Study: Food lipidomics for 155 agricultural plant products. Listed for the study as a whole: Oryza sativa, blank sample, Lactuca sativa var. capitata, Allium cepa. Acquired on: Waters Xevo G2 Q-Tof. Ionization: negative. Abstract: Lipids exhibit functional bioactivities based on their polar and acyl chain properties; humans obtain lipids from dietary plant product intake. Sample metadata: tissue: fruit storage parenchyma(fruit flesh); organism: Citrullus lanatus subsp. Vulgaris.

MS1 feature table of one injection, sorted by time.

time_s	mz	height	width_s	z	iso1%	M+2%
390	874.7004	3.6e2	4	-	-	-
391	886.6636	2.9e2	2	-	-	-
391	1033.7853	2.1e2	2	-	-	-
391	693.4508	2.1e2	2	-	-	-
391	669.4542	2.0e2	2	-	-	-
391	136.0486	1.8e2	2	-	-	-
391	827.6580	4.2e2	3	-	-	-
392	257.8212	3.4e2	2	-	-	-
392	148.0531	1.8e2	2	-	-	-
392	107.0232	3.7e2	1	-	-	-
392	885.6635	2.1e2	2	-	-	-
392	953.6422	1.5e2	3	-	-	-
392	955.6006	2.0e2	2	-	-	-
392	913.6368	1.7e2	3	-	-	-
392	158.9789	4.9e2	3	-	-	-
392	137.0349	1.8e2	5	-	-	-
392	922.6590	1.5e2	2	-	-	-
393	695.4678	2.6e2	2	-	-	-
393	134.0388	1.6e2	3	-	-	-
393	886.6523	1.6e2	1	-	-	-
393	940.6397	4.2e2	2	-	-	-
393	182.8374	2.7e2	2	-	-	-
393	902.6710	2.5e2	1	-	-	-
393	300.2008	1.6e2	2	-	-	-
393	672.4723	1.7e2	2	-	-	-
393	146.9689	2.5e2	2	-	-	-
393	322.7236	1.9e2	2	-	-	-
394	219.8496	4.5e2	3	-	-	-
394	144.8862	2.7e2	2	-	-	-
394	106.0458	1.6e2	3	-	-	-
394	943.6173	1.5e2	3	-	-	-
394	219.8452	4.2e2	5	-	-	-
394	322.7152	3.3e2	2	-	-	-
394	121.0412	2.1e2	2	-	-	-
395	671.4673	3.4e2	4	-	-	-
395	906.6568	2.2e2	3	-	-	-
395	982.7792	5.1e2	4	-	-	-
395	180.8576	2.4e2	3	-	-	-
395	829.6396	2.3e2	2	-	-	-
395	123.0559	1.9e2	2	-	-	-
